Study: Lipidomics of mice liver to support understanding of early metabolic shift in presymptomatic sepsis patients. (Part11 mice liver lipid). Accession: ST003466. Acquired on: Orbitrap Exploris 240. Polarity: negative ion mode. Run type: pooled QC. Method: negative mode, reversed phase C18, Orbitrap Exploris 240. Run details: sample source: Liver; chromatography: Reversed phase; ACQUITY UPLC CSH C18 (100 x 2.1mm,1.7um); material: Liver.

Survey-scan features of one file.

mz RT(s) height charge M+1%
389.076 64 9.6e6 1 30
202.079 64 2.6e6 1 12
503.066 64 5.0e7 1 40
564.330 64 1.3e7 1 34
532.019 64 5.1e6 1 40
828.112 64 3.0e6 1 73
373.045 64 2.7e6 1 28
553.048 64 2.3e6 1 38
845.165 64 1.8e6 1 75
500.278 65 5.9e6 1 29
521.991 65 4.9e6 1 36
511.962 66 1.6e6 1 42
476.278 67 2.0e6 1 25
533.059 68 1.8e6 1 39
540.330 80 1.7e7 1 30
533.058 80 9.1e6 1 40
373.045 80 4.6e6 1 29
579.063 80 2.5e6 - -
499.072 80 1.8e6 1 36
210.950 80 1.6e6 - -
503.066 81 7.9e6 1 37
206.973 81 4.3e6 1 4
563.033 82 6.9e6 1 42
447.064 83 2.4e6 1 40
297.047 83 2.1e6 - -
225.008 83 2.1e6 - -
452.278 84 7.3e6 1 20
596.010 84 4.2e6 1 50
606.038 84 2.8e6 1 45
577.085 85 5.6e7 1 47
223.028 85 3.4e7 - -
239.060 85 3.2e7 - -
373.045 85 1.9e7 1 31
240.059 85 4.3e6 1 7
993.202 85 4.2e6 1 96
224.027 85 4.1e6 1 8
463.095 85 3.9e6 1 41
225.025 85 3.4e6 - -
976.150 85 3.3e6 1 85
241.056 85 3.1e6 - -
627.067 85 2.5e6 1 47
566.346 85 2.4e6 1 34
509.100 85 2.2e6 1 44
497.093 85 1.9e6 1 39
202.079 85 2.8e6 1 11
585.981 87 2.7e6 1 47
478.294 89 3.7e6 1 26
683.057 100 2.4e6 1 52
567.088 100 1.8e6 1 48
473.073 108 4.6e6 1 32
637.052 113 1.6e6 1 53
568.362 114 6.2e6 1 31
206.973 114 3.8e6 1 5
1142.240 119 4.1e6 1 95
1141.239 119 3.5e6 - -
659.999 119 2.8e6 1 58
239.060 120 9.9e7 - -
223.028 120 6.8e7 - -
651.103 120 4.6e7 1 53
313.078 120 4.5e7 1 22
581.140 120 1.9e7 1 55
240.058 120 1.3e7 1 9
241.056 120 9.6e6 - -
224.027 120 8.5e6 1 6
297.047 120 7.2e6 - -
225.025 120 6.1e6 - -
202.079 120 5.6e6 1 13
571.111 120 4.9e6 1 45
1125.189 120 2.6e6 1 100
680.057 120 2.5e6 1 64
1124.188 120 2.3e6 - -
203.087 120 1.7e6 - -
607.136 120 1.7e6 1 39
561.131 120 1.7e6 1 41
480.309 120 1.0e7 1 29
701.086 120 2.4e6 1 46
670.028 122 3.0e6 1 65
327.233 122 2.0e6 1 25
206.973 129 3.2e6 1 5
595.101 129 2.1e6 1 56
454.134 129 1.9e6 1 22
445.239 130 5.3e6 1 23
667.533 130 4.5e6 1 40
507.121 130 2.7e6 1 45
371.066 130 2.6e6 1 32
223.028 130 4.4e6 - -
567.088 132 1.6e7 1 50
521.082 132 4.5e6 1 44
557.059 133 2.5e6 1 49
635.075 133 2.3e6 1 49
637.050 134 3.1e6 1 55
651.104 134 2.8e6 1 53
671.099 135 4.0e6 1 62
787.066 135 2.3e6 1 73
653.080 137 1.9e6 1 54
577.085 139 3.7e7 1 44
585.980 139 5.1e6 1 47
596.010 139 4.0e6 1 45
977.151 139 2.4e6 1 81
549.090 139 2.1e6 1 43
589.975 139 1.6e6 1 36
497.093 140 2.2e7 1 45
575.109 140 4.7e6 1 44
976.151 140 2.1e6 - -
947.197 140 1.6e6 1 76
461.116 141 4.5e8 1 43
507.121 141 2.4e8 1 44
465.110 141 1.1e7 1 26
923.238 141 1.1e7 1 87
202.079 141 1.1e7 1 14
389.076 141 4.0e6 1 25
203.087 141 2.9e6 - -
501.087 141 2.2e6 1 36
417.072 141 2.0e6 1 38
524.112 141 1.9e6 1 37
811.319 142 2.6e6 - -
671.099 144 5.8e6 1 54
717.105 144 2.9e6 1 74
623.090 145 6.8e6 1 44
651.103 146 4.1e6 1 52
651.104 167 2.4e6 1 52
206.973 167 2.3e6 1 5
725.122 173 3.4e7 1 59
734.018 173 2.6e6 1 64
746.045 173 1.8e6 1 53
745.048 173 1.6e6 - -
1272.225 173 1.9e6 1 115
754.076 173 1.6e6 1 68
202.079 174 7.3e6 1 12
203.087 174 2.1e6 - -
304.914 174 1.8e6 - -
313.078 175 1.8e8 1 24
655.159 175 8.9e7 1 60
239.060 175 3.1e7 - -
298.047 175 3.3e6 - -
729.120 175 2.7e6 1 31
225.025 175 1.6e6 - -
297.047 175 1.7e7 - -
223.028 175 1.7e7 - -
387.097 175 1.4e7 1 31
645.130 175 8.5e6 1 53
240.059 175 3.9e6 1 13
1289.277 175 3.3e6 1 111
241.056 175 3.2e6 - -
681.156 175 3.1e6 1 63
299.043 175 2.7e6 1 11
224.027 175 2.1e6 - -
744.047 178 2.3e6 - -
595.101 180 6.3e6 1 55
595.101 187 3.1e6 1 53
223.028 187 2.6e6 - -
745.118 187 2.1e6 1 68
473.270 188 3.3e6 1 26
239.060 188 2.1e6 - -
723.595 188 6.2e6 1 45
581.140 190 8.9e6 1 49
671.099 190 2.8e6 1 64
641.107 190 8.0e6 1 55
206.973 191 2.3e6 1 6
725.123 193 5.2e6 1 63
665.137 193 3.9e6 1 48
521.082 194 1.9e7 1 46
581.140 194 1.0e7 1 46
611.133 194 7.1e6 1 54
647.109 194 4.2e6 1 59
681.096 194 3.7e6 1 60
657.137 194 2.0e6 1 65
202.079 195 4.7e6 1 17
373.045 195 2.3e6 - -
445.084 195 1.4e8 1 41
651.103 195 3.8e7 1 51
535.134 195 1.4e7 1 52
571.111 195 1.1e7 1 50
670.028 195 6.5e6 1 51
659.999 195 3.8e6 1 50
449.079 195 3.0e6 1 26
680.057 195 2.5e6 1 51
491.090 195 1.7e6 1 45
607.137 195 1.6e6 1 58
598.130 195 1.6e6 1 43
621.111 205 2.0e6 1 48
521.082 207 2.2e7 1 45
727.099 207 1.4e7 1 58
725.124 207 9.6e6 1 57
611.133 207 6.5e6 1 54
647.108 207 3.7e6 1 55
567.088 207 2.3e6 1 45
674.128 207 2.0e6 1 59
202.079 207 1.6e6 1 12
746.025 207 2.3e6 1 55
735.995 207 2.1e6 1 54
681.078 214 2.4e6 1 55
621.111 217 1.6e6 1 47
719.149 224 1.5e7 1 62
297.047 224 1.2e7 - -
241.056 224 7.4e6 - -
224.027 224 4.9e6 - -
203.087 224 4.6e6 - -
225.025 224 3.5e6 - -
865.503 224 2.9e6 1 47
729.178 225 2.2e8 1 66
313.078 225 1.1e8 1 22
239.060 225 7.7e7 - -
387.097 225 5.3e7 1 30
223.028 225 3.4e7 - -
799.141 225 2.3e7 1 67
202.079 225 1.2e7 1 15
240.059 225 1.1e7 1 8
755.175 225 5.5e6 1 63
1437.315 225 3.2e6 1 117
803.139 225 2.7e6 1 40
298.047 225 2.1e6 - -
1458.238 225 1.8e6 1 74
201.071 225 1.8e6 - -
746.167 225 1.7e6 1 50
299.044 225 1.7e6 - -
519.103 226 1.9e7 1 46
447.064 226 5.1e6 1 41
357.013 226 2.6e6 1 25
802.140 227 5.4e6 - -
669.120 227 3.3e6 1 62
725.121 228 2.3e6 1 61
818.066 228 2.0e6 1 67
810.035 229 2.6e6 1 65
808.037 229 2.3e6 1 68
595.101 232 3.0e6 1 54
755.115 232 3.5e6 1 62
715.126 236 1.9e6 1 63
803.104 241 1.7e6 1 75
595.101 242 1.6e7 1 57
721.127 242 3.0e6 1 64
731.066 242 1.7e6 1 61
755.115 242 3.5e6 1 69
817.502 243 1.7e6 1 50
818.065 246 1.7e6 1 67
739.156 249 8.3e6 1 57
673.098 261 3.3e6 - -
905.113 262 4.7e6 1 74
916.007 262 1.8e6 1 56
743.139 264 4.5e7 1 71
803.105 264 3.0e6 1 80
831.113 264 2.6e6 1 73
789.144 264 1.8e6 - -
671.099 264 6.9e6 1 65
202.079 264 1.9e6 1 12
1187.250 266 1.7e6 1 115
755.096 266 1.4e7 1 57
727.102 266 3.0e6 1 59
639.127 266 2.6e6 1 53
593.122 266 1.8e6 1 55
763.992 267 2.5e6 1 64
774.021 267 1.8e6 1 68
206.973 275 2.6e6 1 4
829.134 277 1.8e6 1 75
873.159 284 1.9e7 - -
803.196 285 2.7e8 1 76
239.060 285 2.2e8 - -
223.028 285 9.2e7 - -
313.078 285 4.2e7 1 21
240.059 285 3.0e7 1 8
387.097 285 2.6e7 1 28
241.056 285 2.2e7 - -
202.079 285 1.2e7 1 13
225.025 285 9.2e6 - -
830.193 285 5.0e6 1 65
297.047 285 4.3e6 1 28
828.196 285 1.6e6 - -
793.168 285 1.5e7 1 74
224.027 285 1.2e7 1 10
829.193 285 4.7e6 - -
203.087 285 3.1e6 - -
820.186 285 2.5e6 1 79
874.160 287 1.4e7 1 85
884.053 290 2.1e6 - -
882.055 291 1.9e6 1 78
789.144 295 4.6e7 1 73
671.099 295 3.3e7 1 62
743.139 295 3.0e7 1 73
905.113 295 8.5e6 1 78
916.006 295 2.7e6 1 59
779.116 295 2.6e6 1 75
877.115 295 1.8e6 1 68
914.009 295 1.7e6 1 90
714.054 308 1.7e6 1 56
695.130 308 8.7e6 1 56
824.544 316 2.9e6 1 53
857.131 316 9.3e6 1 68
202.079 316 4.6e6 1 13
870.001 316 4.3e6 1 67
743.139 317 1.4e8 1 69
806.134 317 8.2e6 1 68
878.032 317 4.7e6 1 65
789.144 317 4.4e6 1 68
868.003 317 3.3e6 1 82
831.112 317 1.6e6 1 70
859.105 318 1.5e7 1 79
779.115 318 1.4e7 1 71
848.544 320 2.4e6 1 48
806.497 320 2.1e6 1 51
813.174 325 9.9e6 1 63
893.155 325 7.9e6 1 85
803.105 325 2.4e6 1 75
822.070 325 1.8e6 1 61
1009.128 325 1.8e6 1 85
857.518 331 8.0e6 1 47
743.139 332 2.9e7 1 70
859.106 332 1.3e7 1 71
779.115 332 4.0e6 1 66
878.032 332 3.4e6 1 83
857.132 332 3.4e6 1 77
806.136 332 2.4e6 1 68
870.001 332 2.1e6 1 59
202.079 332 1.8e6 - -
868.003 332 1.7e6 1 76
893.155 340 9.3e6 1 80
874.560 340 5.5e6 1 54
1009.127 340 3.4e6 1 80
1007.148 340 2.4e6 1 86
883.534 341 4.4e6 1 53
760.492 342 2.7e6 1 48
206.973 343 2.9e6 - -
833.518 343 2.2e6 1 46
824.544 343 2.1e6 1 51
789.144 343 1.7e6 1 75
857.131 343 1.7e6 1 63
829.115 344 2.9e6 1 64
863.162 345 2.0e6 1 85
893.155 349 1.2e7 1 84
1009.124 349 6.2e6 1 83
803.105 349 4.3e6 1 72
931.130 349 2.1e6 1 63
1007.148 349 2.0e6 1 86
929.132 349 1.8e6 - -
930.133 349 1.8e6 - -
1028.049 350 1.6e6 1 84
769.148 352 3.8e6 1 65
859.534 354 1.7e6 1 49
878.032 356 4.7e6 1 75
868.003 356 3.5e6 1 67
888.061 356 1.8e6 1 79
789.144 357 2.7e7 1 69
743.139 357 2.5e7 1 71
859.105 357 1.5e7 1 70
779.116 357 8.8e6 1 70
857.131 357 8.5e6 1 70
800.544 358 7.8e6 1 49
806.135 358 2.9e6 1 66
845.146 363 5.0e6 1 73
797.165 363 6.4e6 1 66
719.149 363 2.8e6 1 57
746.170 363 1.8e6 1 68
850.560 364 9.1e6 1 52
786.507 364 4.1e6 1 48
824.544 365 3.1e6 1 54
729.178 365 1.3e8 1 69
521.082 365 1.8e7 1 46
611.133 365 1.3e7 1 55
593.122 365 4.4e6 1 60
947.178 367 1.9e7 1 83
203.087 367 2.3e6 - -
904.212 367 3.1e6 1 72
736.493 367 2.6e6 1 58
202.079 368 8.4e6 1 12
297.047 368 6.8e6 - -
951.176 368 3.9e6 1 47
877.215 369 2.5e8 1 79
239.060 369 1.5e8 - -
223.028 369 6.8e7 - -
313.078 369 6.6e7 1 23
241.056 369 1.5e7 - -
224.027 369 8.9e6 1 10
225.025 369 6.7e6 - -
387.097 369 6.5e6 1 34
298.047 369 1.8e6 - -
240.058 369 2.0e7 1 10
867.186 369 1.4e7 1 83
893.155 369 5.5e6 1 90
903.211 369 4.4e6 - -
894.205 369 3.8e6 1 81
939.161 369 3.0e6 1 75
958.072 369 2.3e6 - -
957.074 370 1.6e6 - -
966.103 374 1.8e6 1 76
956.072 374 1.8e6 - -
959.073 374 1.6e6 - -
968.101 375 2.0e6 - -
810.034 376 1.7e6 1 64
719.149 376 2.1e7 1 63
746.167 376 5.3e6 1 61
612.133 376 2.4e6 - -
819.067 376 1.8e6 - -
521.082 377 7.0e6 1 48
593.122 378 8.2e7 1 55
683.172 378 3.7e7 1 62
613.131 378 1.9e6 1 44
729.178 378 2.0e8 1 68
799.142 378 1.3e7 1 63
611.132 378 4.5e6 - -
639.127 378 1.6e6 1 60
826.560 379 1.6e7 1 55
